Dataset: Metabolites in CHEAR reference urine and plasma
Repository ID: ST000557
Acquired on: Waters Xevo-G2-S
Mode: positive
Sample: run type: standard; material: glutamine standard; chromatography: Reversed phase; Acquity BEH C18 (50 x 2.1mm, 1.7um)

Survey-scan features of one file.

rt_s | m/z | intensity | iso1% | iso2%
365 | 274.274 | 4.6e4 | - | -
365 | 422.320 | 3.9e4 | - | -
366 | 557.278 | 1.8e4 | - | -
366 | 519.102 | 3.5e3 | - | -
366 | 493.086 | 2.9e3 | - | -
366 | 1112.580 | 1.8e3 | - | -
367 | 371.142 | 4.9e4 | 18 | -
367 | 460.267 | 1.8e4 | - | -
367 | 519.080 | 1.1e4 | 23 | 41
367 | 491.052 | 3.3e3 | - | -
367 | 473.102 | 2.5e3 | 27 | -
367 | 493.053 | 2.0e3 | - | -
367 | 472.128 | 1.7e3 | - | -
368 | 266.084 | 5.9e5 | 15 | -
368 | 251.061 | 7.7e4 | - | -
368 | 471.104 | 1.8e4 | - | -
368 | 265.077 | 7.2e3 | - | -
368 | 1111.538 | 6.5e3 | 68 | -
368 | 156.081 | 5.0e3 | - | -
368 | 154.065 | 4.5e3 | - | -
368 | 115.055 | 3.7e3 | - | -
368 | 290.267 | 3.3e3 | - | -
368 | 155.071 | 2.1e3 | - | -
368 | 578.265 | 2.1e3 | - | -
368 | 492.028 | 1.6e3 | - | -
369 | 269.027 | 9.6e4 | - | -
369 | 271.025 | 3.8e4 | - | -
369 | 571.053 | 3.2e4 | - | -
369 | 573.050 | 2.3e4 | 26 | 30
369 | 168.081 | 8.9e3 | - | -
369 | 572.048 | 8.9e3 | - | -
369 | 167.073 | 2.6e3 | - | -
369 | 170.097 | 1.8e3 | - | -
369 | 447.259 | 1.8e3 | - | -
369 | 287.014 | 1.6e3 | - | -
370 | 286.030 | 6.4e4 | - | -
370 | 288.027 | 2.4e4 | 12 | -
370 | 169.087 | 2.8e3 | - | -
370 | 273.026 | 1.9e3 | - | -
370 | 205.064 | 1.7e3 | - | -
